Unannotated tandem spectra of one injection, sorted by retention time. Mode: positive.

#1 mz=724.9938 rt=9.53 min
high (30-100%): 87.048 203.131 721.734. mid (5-30%): 117.094 175.137 704.469 704.973 721.483 721.986 722.245.

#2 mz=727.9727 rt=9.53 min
high (30-100%): 727.975. mid (5-30%): 87.048 704.471. low (0-5%): 117.096 203.133 261.172 417.243 704.975 705.478 707.451.

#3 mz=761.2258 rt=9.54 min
high (30-100%): 117.094 409.271 438.292 447.297 467.311 496.333 505.336 525.355 679.461 737.502.

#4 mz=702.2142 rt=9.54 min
high (30-100%): 223.068 299.065 355.072 356.074 359.030 698.950 699.459. mid (5-30%): 285.012 371.105 429.091.

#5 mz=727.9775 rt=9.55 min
high (30-100%): 727.977. mid (5-30%): 87.049 117.095 203.132 704.972. low (0-5%): 108.091 115.079 157.128 175.137 704.478.

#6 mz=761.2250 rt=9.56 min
high (30-100%): 117.095 380.248 409.269 438.291 447.296 467.311 496.330 525.351 621.417 737.506.

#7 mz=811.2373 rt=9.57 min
high (30-100%): 115.079 117.096 157.126 175.136 186.128 233.178 482.317 496.325 727.976 808.554.

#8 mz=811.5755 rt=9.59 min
high (30-100%): 115.080 117.095 157.128 175.136 233.179 409.268 424.277 453.297 511.346 563.383.

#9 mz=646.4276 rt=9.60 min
high (30-100%): 646.430. mid (5-30%): 99.085 117.094 157.125 623.423 644.439. low (0-5%): 175.134 371.244 487.332 623.932.

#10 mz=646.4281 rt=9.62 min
high (30-100%): 646.428. mid (5-30%): 115.079 133.093 157.128 432.283 583.398 623.424 644.101 644.444 644.771.

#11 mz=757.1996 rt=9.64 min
high (30-100%): 87.050 117.095 175.137 389.250 438.292 447.295 467.311 621.422 679.462 711.959.

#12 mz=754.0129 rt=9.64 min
high (30-100%): 87.049 117.095 157.128 175.135 203.130 233.178 389.255 505.336 621.418 711.959.

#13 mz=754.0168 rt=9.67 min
high (30-100%): 87.049 117.095 175.136 389.255 438.290 447.290 711.959. mid (5-30%): 203.133 233.178 467.312.

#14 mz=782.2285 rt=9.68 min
high (30-100%): 778.873 779.207 779.535 779.868. mid (5-30%): 117.095 175.136 438.291 447.297 467.310 679.458.

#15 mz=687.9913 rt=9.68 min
high (30-100%): 157.127 684.465 684.963 685.213 685.459 685.711. mid (5-30%): 115.080 684.716 685.964 686.461.

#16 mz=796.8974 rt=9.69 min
high (30-100%): 117.095 157.126 175.135 186.126 447.291 460.303 467.313 496.335 793.498 794.504.

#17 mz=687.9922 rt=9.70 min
high (30-100%): 684.964 685.213 685.463 685.718. mid (5-30%): 117.096 157.126 175.137 684.472 684.717 686.214.

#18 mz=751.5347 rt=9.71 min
high (30-100%): 87.049 117.095 175.136 711.956. mid (5-30%): 108.090 203.131 233.177 261.174 447.298 563.379.

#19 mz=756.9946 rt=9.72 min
high (30-100%): 87.048 756.996. mid (5-30%): 117.094 175.137 447.292 467.309 505.336 621.420 711.959 737.504.

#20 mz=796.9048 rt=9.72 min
high (30-100%): 108.090 117.096 157.125 175.136 233.178 431.283 447.292 467.309 489.324 554.371.

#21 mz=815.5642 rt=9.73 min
high (30-100%): 812.892 813.227 813.561 813.896 815.562. mid (5-30%): 117.096 175.137 447.302 563.372 764.526.

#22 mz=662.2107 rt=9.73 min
high (30-100%): 108.090 175.136 375.236 403.253 433.282 438.292 461.294 496.328 518.345 569.379.

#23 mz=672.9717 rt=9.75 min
high (30-100%): 115.080 117.095 157.125 175.136 669.435 669.933 670.450. mid (5-30%): 233.179 467.309 496.326.

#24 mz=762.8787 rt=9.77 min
high (30-100%): 117.095 175.136 438.290 447.294 467.312 496.329 505.337 525.353 679.458 737.499.

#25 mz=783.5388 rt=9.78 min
high (30-100%): 783.541. mid (5-30%): 87.048 117.095 175.137 438.294 438.795 447.295 467.311 496.330 525.350.

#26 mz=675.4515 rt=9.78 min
high (30-100%): 673.711 675.449. mid (5-30%): 117.095 133.091 157.126 175.136 467.315 496.338 554.370 673.455.

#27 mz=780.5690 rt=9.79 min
high (30-100%): 87.048 117.095 175.137 186.127 447.294 467.313 467.808 554.374 693.994 778.874.

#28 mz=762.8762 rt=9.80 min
high (30-100%): 117.095 175.136 409.272 438.291 447.293 467.311 496.335 505.335 525.352 737.502.

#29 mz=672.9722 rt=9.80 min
high (30-100%): 87.048 117.095 157.125 389.257 409.268 438.290 496.342 669.434 669.930 670.444.

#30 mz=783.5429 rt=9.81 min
high (30-100%): 783.542. mid (5-30%): 87.049 117.095 409.268 438.292 447.296 467.311 496.330 554.375 679.460.

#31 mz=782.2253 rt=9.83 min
high (30-100%): 87.048 117.095 175.137 438.292 447.294 467.313 525.357 778.872 779.206 779.532.

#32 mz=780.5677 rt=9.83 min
high (30-100%): 87.048 117.094 175.136 409.269 438.288 447.296 467.311 496.331 737.501 778.868.

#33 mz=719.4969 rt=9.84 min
high (30-100%): 719.494. mid (5-30%): 117.094 157.126 175.136 233.179 409.271 438.288 447.295 467.309 563.370.

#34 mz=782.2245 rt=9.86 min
high (30-100%): 87.049 117.095 175.136 409.270 438.291 467.312 496.333 505.339 779.206 779.536.

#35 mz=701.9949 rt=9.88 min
high (30-100%): 698.962 699.472 699.722 699.973 700.229 700.477. mid (5-30%): 115.080 157.127 175.137 698.453.

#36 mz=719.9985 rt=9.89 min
high (30-100%): 719.997. mid (5-30%): 87.047 117.094 133.089 175.138 186.128 233.180 489.334 525.854 700.480.

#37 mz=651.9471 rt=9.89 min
high (30-100%): 648.771 649.440 651.943. mid (5-30%): 117.096 409.272 438.283 496.838 621.415 648.430 649.778.

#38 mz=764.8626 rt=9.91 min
high (30-100%): 467.312 764.864. mid (5-30%): 380.248 409.268 438.288 447.296 467.814 496.331 525.352 737.504.

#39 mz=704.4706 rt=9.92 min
high (30-100%): 704.473. mid (5-30%): 87.047 117.095 157.127 175.137 215.169 447.301 496.333 681.461 688.733.

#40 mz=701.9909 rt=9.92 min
high (30-100%): 157.127 698.455 698.958 699.470 699.722 699.973 700.225. mid (5-30%): 175.140 699.231 700.474.

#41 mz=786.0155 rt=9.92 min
high (30-100%): 783.542 783.876 784.212. mid (5-30%): 786.018. low (0-5%): 87.048 409.270 438.290 496.331 496.834 525.359.

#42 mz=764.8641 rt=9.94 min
high (30-100%): 764.865. mid (5-30%): 117.095 175.137 409.269 438.292 467.312 496.331 525.356 554.380 737.501.

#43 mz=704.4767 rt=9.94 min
high (30-100%): 704.471. mid (5-30%): 108.091 115.079 117.095 157.128 175.138 177.121 371.242 554.389 681.465.

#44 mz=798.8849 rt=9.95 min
high (30-100%): 798.886. mid (5-30%): 117.096 175.137 373.242 409.272 433.279 438.290 460.303 467.311 489.322.

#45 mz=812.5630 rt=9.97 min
high (30-100%): 87.049 117.096 203.132. mid (5-30%): 145.089 157.127 175.136 200.124 233.178 447.298 569.380.

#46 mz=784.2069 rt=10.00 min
high (30-100%): 784.209. mid (5-30%): 117.095 389.253 409.271 438.292 447.294 467.313 496.333 525.353 554.368.

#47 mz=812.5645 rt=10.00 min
high (30-100%): 87.049 117.095 203.132. mid (5-30%): 99.084 157.127 175.136 233.179 409.270 424.275 598.406.

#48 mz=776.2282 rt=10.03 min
high (30-100%): 117.095 223.068 299.065 355.073 356.072 359.030. mid (5-30%): 175.138 285.013 371.103 429.091.

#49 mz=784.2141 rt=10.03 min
high (30-100%): 784.211. mid (5-30%): 117.095 175.137 380.249 409.269 438.291 467.312 496.332 525.352 554.371.

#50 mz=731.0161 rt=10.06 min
high (30-100%): 117.095 157.127 175.137 727.476 727.982 728.488. mid (5-30%): 115.079 447.285 496.330 710.970.

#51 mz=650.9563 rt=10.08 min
high (30-100%): 117.095 175.138 380.248 409.270 410.265 496.331 647.448 647.940 648.449 649.411.

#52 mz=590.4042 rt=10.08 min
high (30-100%): 587.551 588.552 590.406. mid (5-30%): 226.951 587.490 588.387 588.887. low (0-5%): 252.881 525.350 587.393.

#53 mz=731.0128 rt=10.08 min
high (30-100%): 117.095 157.125 710.482 727.476 727.979 728.488 728.993. mid (5-30%): 206.143 233.180 710.739.

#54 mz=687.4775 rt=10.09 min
high (30-100%): 117.094 175.138 186.129 496.336 684.468 684.713 684.974 685.218 685.465 685.717.

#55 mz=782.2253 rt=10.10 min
high (30-100%): 117.095 175.138 409.269 438.289 447.295 467.311 496.332 563.377 679.462 737.500.

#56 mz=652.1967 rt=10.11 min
high (30-100%): 652.197. mid (5-30%): 380.242 409.271 438.293 467.315 467.809 554.375 554.872 584.387 650.440.

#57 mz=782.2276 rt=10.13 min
high (30-100%): 117.095 380.249 409.270 438.290 447.294 467.311 496.333 505.337 679.461 737.504.

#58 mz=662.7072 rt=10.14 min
high (30-100%): 662.708. mid (5-30%): 117.095 175.138 409.270 447.296 460.303 496.331 505.330 554.876 576.399.

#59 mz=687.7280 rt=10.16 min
high (30-100%): 117.094 157.126 175.136 233.173 438.290 467.305 511.339 684.718 684.962 685.207.

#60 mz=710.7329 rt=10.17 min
high (30-100%): 710.731. mid (5-30%): 115.078 175.135 186.127 409.272 438.290 467.314 496.322 496.840 679.466.

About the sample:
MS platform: impact
Run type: blank
Method: LC-MS C18 positive ESI, maXis Impact
MassIVE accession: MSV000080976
